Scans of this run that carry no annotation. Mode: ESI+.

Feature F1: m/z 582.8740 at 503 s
582.8735 | 100
87.0443 | 25
559.3643 | 14
559.8701 | 9
341.1963 | 5
203.1306 | 5
399.2414 | 5
240.9186 | 4
475.3034 | 3
581.3734 | 3
261.1743 | 3
308.9029 | 3
533.3403 | 3
560.3735 | 3
330.8919 | 2
88.0473 | 2
417.2470 | 2

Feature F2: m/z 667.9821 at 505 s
622.0318 | 100
175.1339 | 91
117.0908 | 57
226.9541 | 40
563.3849 | 29
330.8603 | 26

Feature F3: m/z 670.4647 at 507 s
670.4623 | 100
117.0905 | 7
622.0296 | 5
175.1322 | 4
233.1769 | 3
157.1016 | 2
226.9542 | 2
352.8444 | 2

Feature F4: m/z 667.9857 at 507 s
622.0356 | 100
117.0930 | 83
175.1349 | 42
311.2990 | 42
623.0371 | 32
233.1783 | 31
158.9646 | 31
118.0949 | 31

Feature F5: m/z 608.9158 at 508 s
87.0444 | 100
588.3876 | 26
588.8896 | 21
203.1315 | 14
341.1979 | 14
200.9563 | 13
81.0315 | 9
591.3820 | 9
145.0903 | 8
233.1735 | 7
589.3866 | 7

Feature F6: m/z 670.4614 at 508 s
670.4619 | 100
175.1373 | 6
622.0314 | 6
313.2055 | 4
226.9533 | 4
389.2544 | 4

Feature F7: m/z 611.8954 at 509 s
611.8948 | 100
87.0452 | 25
588.3925 | 10
588.8898 | 9
203.1320 | 8
200.9534 | 6
341.1973 | 4
533.3364 | 4
399.2361 | 3
261.1719 | 3
417.2414 | 3
359.2068 | 3
135.0043 | 3
475.2903 | 2

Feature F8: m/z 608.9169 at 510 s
87.0447 | 100
588.3908 | 20
203.1299 | 19
88.0491 | 13
588.8898 | 13
117.0933 | 10
200.9577 | 10
175.1344 | 9
591.3765 | 7
285.0114 | 7
145.0895 | 6
158.9665 | 6

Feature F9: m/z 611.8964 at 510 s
611.8958 | 100
87.0456 | 44
588.3915 | 13
588.8858 | 8
200.9538 | 7
203.1290 | 6
591.3741 | 5
355.0788 | 5
359.2100 | 4
589.3909 | 4
88.0486 | 4
223.0655 | 4
261.1737 | 3
200.1233 | 3
117.0932 | 3
299.0649 | 3

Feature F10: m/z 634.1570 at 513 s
634.1573 | 100
226.9547 | 63
158.9648 | 31
301.0626 | 16
358.0818 | 15
357.0721 | 14
288.0113 | 13
631.3975 | 13
287.0097 | 12
223.0715 | 12
286.0111 | 11
355.0733 | 10

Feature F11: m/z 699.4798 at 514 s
699.4844 | 100
175.1353 | 17
226.9561 | 16
311.3011 | 10
117.0938 | 9
233.1750 | 6

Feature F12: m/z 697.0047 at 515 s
311.2983 | 100
117.0927 | 90
175.1360 | 71
233.1765 | 51

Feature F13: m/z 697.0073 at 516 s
117.0910 | 100
175.1351 | 79
233.1752 | 53
226.9545 | 38

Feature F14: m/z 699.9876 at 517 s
699.9839 | 100
226.9543 | 20
117.0925 | 14
175.1352 | 12

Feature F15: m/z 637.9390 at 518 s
87.0445 | 100
617.4070 | 24
226.9541 | 22
203.1256 | 21
158.9679 | 16
175.1353 | 13
90.9780 | 10
533.3364 | 9
261.1769 | 8
617.9099 | 8
475.2849 | 8
457.2852 | 8
591.3792 | 8

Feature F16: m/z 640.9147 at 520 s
640.9168 | 100
87.0449 | 26
617.4129 | 10
341.2021 | 7
200.1250 | 7
203.1319 | 6
617.9150 | 5
475.2963 | 4
618.4086 | 4
417.2500 | 4
319.2145 | 3

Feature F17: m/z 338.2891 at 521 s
338.2877 | 100
134.0986 | 21
267.2034 | 6
266.1932 | 5

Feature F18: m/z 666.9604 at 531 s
87.0450 | 100
203.1319 | 21
117.0929 | 12
145.0879 | 12
99.0794 | 11
649.4085 | 10
533.3397 | 10

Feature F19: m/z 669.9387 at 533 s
669.9413 | 100
87.0451 | 39
646.4319 | 13
203.1311 | 6
200.1245 | 5

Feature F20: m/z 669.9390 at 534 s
669.9415 | 100
87.0463 | 40
203.1274 | 8
646.9401 | 8
646.4357 | 7
475.2919 | 5
646.8989 | 5
622.0399 | 5

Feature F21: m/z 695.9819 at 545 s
87.0453 | 100
203.1309 | 33
675.9576 | 12
117.0914 | 11

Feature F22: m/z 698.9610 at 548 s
698.9628 | 100
87.0454 | 14
203.1311 | 12
675.9614 | 9
675.4627 | 8
200.1231 | 6
88.0482 | 5
145.0894 | 5
399.2393 | 4
81.0319 | 4

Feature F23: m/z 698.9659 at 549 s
698.9615 | 100
87.0460 | 29
145.0865 | 7
203.1301 | 6
591.3792 | 4
417.2469 | 4
675.4655 | 4
200.1224 | 4
533.3378 | 3
631.4131 | 3

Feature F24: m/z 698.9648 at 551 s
698.9621 | 100
87.0457 | 43
417.2529 | 10
261.1711 | 8
203.1298 | 7
675.9773 | 6

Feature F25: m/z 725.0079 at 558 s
87.0456 | 100
117.0935 | 30
203.1323 | 30
261.1736 | 27
320.8715 | 23

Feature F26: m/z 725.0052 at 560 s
87.0452 | 100
203.1304 | 17
117.0938 | 15
704.4776 | 10
200.1236 | 9
261.1696 | 9
88.0492 | 9
233.1785 | 9
145.0896 | 8
204.1352 | 7
705.4839 | 6

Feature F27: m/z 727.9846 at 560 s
727.9863 | 100
87.0461 | 33
203.1330 | 12
261.1773 | 3
200.1251 | 3
341.2051 | 3
117.0939 | 3
417.2453 | 3

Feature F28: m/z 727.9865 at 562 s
727.9871 | 100
87.0453 | 25
704.9859 | 6
203.1312 | 5
704.4849 | 5
475.2971 | 4
200.1264 | 3
88.0481 | 3
341.1978 | 2
158.9704 | 2
157.1258 | 2
533.3451 | 2
707.4620 | 2
320.8682 | 2

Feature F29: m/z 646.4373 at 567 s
646.4380 | 100
99.0832 | 12
157.1261 | 8
623.4341 | 8

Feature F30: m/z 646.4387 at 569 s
646.4388 | 100
157.1258 | 12
90.9787 | 6
623.9362 | 5
623.4325 | 5
429.2915 | 4

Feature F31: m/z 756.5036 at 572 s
756.5037 | 100
87.0465 | 24
203.1271 | 7
117.0923 | 7
200.1267 | 6
733.4939 | 5
175.1369 | 5
417.2505 | 5
591.3712 | 5
341.2004 | 4

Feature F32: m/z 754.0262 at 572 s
87.0453 | 100
117.0927 | 17
203.1311 | 17
261.1718 | 14
145.0897 | 11
175.1367 | 11
229.1447 | 9

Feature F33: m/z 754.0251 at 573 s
87.0459 | 100
203.1318 | 24
117.0941 | 17
261.1741 | 15
145.0898 | 12
175.1343 | 11
216.9267 | 9
204.1362 | 9
233.1804 | 8
200.1249 | 7
88.0458 | 6
417.2525 | 6
733.5140 | 6
754.0333 | 6
319.2197 | 6
591.3770 | 5
520.7872 | 5

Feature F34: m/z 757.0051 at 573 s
757.0084 | 100
87.0454 | 16
203.1315 | 9
261.1746 | 4
226.9566 | 4
733.5089 | 4
734.0259 | 3
145.0888 | 3
417.2502 | 3
200.1274 | 3
175.1358 | 2
204.1350 | 2
533.3334 | 2
255.1574 | 2
229.1473 | 2
319.2219 | 2
754.5266 | 2
341.2016 | 2
457.2806 | 2
117.0964 | 2
755.0433 | 2

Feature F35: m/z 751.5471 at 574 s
87.0455 | 100
203.1320 | 42
200.1246 | 24
261.1755 | 21
145.0901 | 16
117.0921 | 16
749.4815 | 14
229.1455 | 13
233.1780 | 12
475.2861 | 10
216.9261 | 9
226.9561 | 9
640.6816 | 8

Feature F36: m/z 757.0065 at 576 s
757.0057 | 100
87.0456 | 28
203.1311 | 6
200.1247 | 5
733.4979 | 5
475.3011 | 3
261.1768 | 3
734.0143 | 3
417.2528 | 2
145.0861 | 2
591.3844 | 2
707.4695 | 2
734.5024 | 2
649.4219 | 2
457.2821 | 2
533.3322 | 2
258.1660 | 2
226.9539 | 2
319.2159 | 2
99.0804 | 2
755.0367 | 2
233.1821 | 2
158.9668 | 2
175.1378 | 2
359.2086 | 1

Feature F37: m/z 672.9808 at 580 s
669.9351 | 100
669.4422 | 56
670.4398 | 53
87.0457 | 40
157.1268 | 35
640.9221 | 26
215.1653 | 18
652.9567 | 17
158.1288 | 16

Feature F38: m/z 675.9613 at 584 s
675.9628 | 100
157.1243 | 21
653.4507 | 9
652.4500 | 7
87.0465 | 7
216.9321 | 6

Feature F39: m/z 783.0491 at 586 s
87.0455 | 100
203.1326 | 29
175.1363 | 19
200.1253 | 14
261.1744 | 12
117.0933 | 11
158.9691 | 9
145.0913 | 9
81.0309 | 7
783.0474 | 6
115.0767 | 6
779.4926 | 6
341.1980 | 6
533.3382 | 5
88.0498 | 5
540.8036 | 5
233.1810 | 5
226.9561 | 4
399.2352 | 4
229.1470 | 4
417.2491 | 4
515.3196 | 4

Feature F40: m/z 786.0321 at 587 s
786.0289 | 100
87.0459 | 26
203.1318 | 8
261.1744 | 6
783.5419 | 3
200.1254 | 3
782.8569 | 3
783.2016 | 3
783.0543 | 3
417.2564 | 2
762.5274 | 2
319.2154 | 2
591.3744 | 2
765.5048 | 2
255.1604 | 2
229.1488 | 2
341.1978 | 2
533.3406 | 2
763.0263 | 2
649.4221 | 2
707.4633 | 2
783.8606 | 2
399.2414 | 2
145.0903 | 2
99.0828 | 2
175.1362 | 2

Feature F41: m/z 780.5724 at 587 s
87.0465 | 100
203.1312 | 41
117.0944 | 25
200.1246 | 17
261.1733 | 17
175.1355 | 14
88.0495 | 12
233.1814 | 11
145.0900 | 11
417.2506 | 10
229.1478 | 10
341.2043 | 10
475.3000 | 9
533.3367 | 9
765.4979 | 8
399.2454 | 7
258.1635 | 7
81.0345 | 7
291.2208 | 6
319.2161 | 6
157.1249 | 6

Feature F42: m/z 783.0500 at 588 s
87.0456 | 100
203.1326 | 50
117.0925 | 19
145.0900 | 14
475.2879 | 11
261.1747 | 11
762.5280 | 10
200.1235 | 10
233.1766 | 10
649.4174 | 9
763.0211 | 9
175.1339 | 9
417.2495 | 8
81.0324 | 8
229.1484 | 7
255.1591 | 7
779.5169 | 7
763.5203 | 6
115.0774 | 6
88.0482 | 5
783.0476 | 5
591.3811 | 5
533.3353 | 4
707.4582 | 4
341.2033 | 4
766.5309 | 4

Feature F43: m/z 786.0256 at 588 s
786.0293 | 100
87.0454 | 26
203.1309 | 10
200.1248 | 6
783.5491 | 5
261.1728 | 5
145.0878 | 4
319.2144 | 3
783.1985 | 3
784.0478 | 3
782.8823 | 3
533.3377 | 2
371.2405 | 2
457.2862 | 2
783.8770 | 2
117.0943 | 2
359.2095 | 2
88.0504 | 2
341.1944 | 2
707.4661 | 2
417.2528 | 2
558.8089 | 2
708.4707 | 2
475.3018 | 2
763.0209 | 2
763.5448 | 1
258.1658 | 1
175.1365 | 1

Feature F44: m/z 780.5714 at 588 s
87.0458 | 100
203.1315 | 34
117.0931 | 14
175.1355 | 10
200.1240 | 8
261.1777 | 8
115.0761 | 8
229.1462 | 8
417.2544 | 7
707.4543 | 7
359.2062 | 6
649.4282 | 6
319.2126 | 5
99.0826 | 5
233.1792 | 5
145.0897 | 5
399.2433 | 5
341.1963 | 5
475.2927 | 5
157.1277 | 4
371.2440 | 4

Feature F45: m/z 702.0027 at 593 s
698.9596 | 100
226.9570 | 81
698.4589 | 75
157.1262 | 72
699.4686 | 49
699.9791 | 27
158.9669 | 21
675.4600 | 17
681.9758 | 14
115.0775 | 13
99.0795 | 12
681.4849 | 11
175.1345 | 9

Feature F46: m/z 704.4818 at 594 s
704.4829 | 100
226.9569 | 16
157.1251 | 14
215.1693 | 8
158.9681 | 6
206.1417 | 4
115.0769 | 3
362.9315 | 3

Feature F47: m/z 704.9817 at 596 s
704.9810 | 100
226.9570 | 23
157.1242 | 20
158.9666 | 14
681.4669 | 13
215.1674 | 9
87.0459 | 9
90.9793 | 9
99.0829 | 8
353.2314 | 8
177.1201 | 7
81.0325 | 6
294.9507 | 5

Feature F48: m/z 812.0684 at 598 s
87.0459 | 100
203.1339 | 32
200.1246 | 20
341.2000 | 17
261.1728 | 13
117.0931 | 10
145.0898 | 10
99.0814 | 9
812.0638 | 8
233.1788 | 8
175.1323 | 8
809.0283 | 7
765.4915 | 6
88.0500 | 6

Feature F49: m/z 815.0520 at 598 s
815.0485 | 100
87.0458 | 27
203.1306 | 12
200.1270 | 7
261.1760 | 5
812.5679 | 5
258.1669 | 4
229.1469 | 3
417.2554 | 3
117.0938 | 3
341.1979 | 3
226.9562 | 3
319.2191 | 3
145.0879 | 3

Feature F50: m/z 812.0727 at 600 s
87.0461 | 100
203.1305 | 29
117.0930 | 16
200.1272 | 13
175.1352 | 13
233.1763 | 12
261.1730 | 12
145.0856 | 11
812.0770 | 9
341.1976 | 8
229.1478 | 8
319.2182 | 8
791.5359 | 8
475.2998 | 7
417.2493 | 6
115.0770 | 5
157.1237 | 5
262.1759 | 5
792.0344 | 4
204.1332 | 4
88.0507 | 4
99.0805 | 4
765.5149 | 4

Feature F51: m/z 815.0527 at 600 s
815.0507 | 100
87.0460 | 27
203.1326 | 11
200.1236 | 4
812.5822 | 4
261.1747 | 3
417.2519 | 3
145.0893 | 3
791.5463 | 3
99.0806 | 2
117.0928 | 2
258.1696 | 2
88.0502 | 2
341.1971 | 2
226.9554 | 2
812.0566 | 2
649.4186 | 1
813.0610 | 1
229.1465 | 1
591.3777 | 1
457.2769 | 1
399.2446 | 1
233.1764 | 1
234.1841 | 1

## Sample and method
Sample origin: Mus musculus
Acquired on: maXis
Preparation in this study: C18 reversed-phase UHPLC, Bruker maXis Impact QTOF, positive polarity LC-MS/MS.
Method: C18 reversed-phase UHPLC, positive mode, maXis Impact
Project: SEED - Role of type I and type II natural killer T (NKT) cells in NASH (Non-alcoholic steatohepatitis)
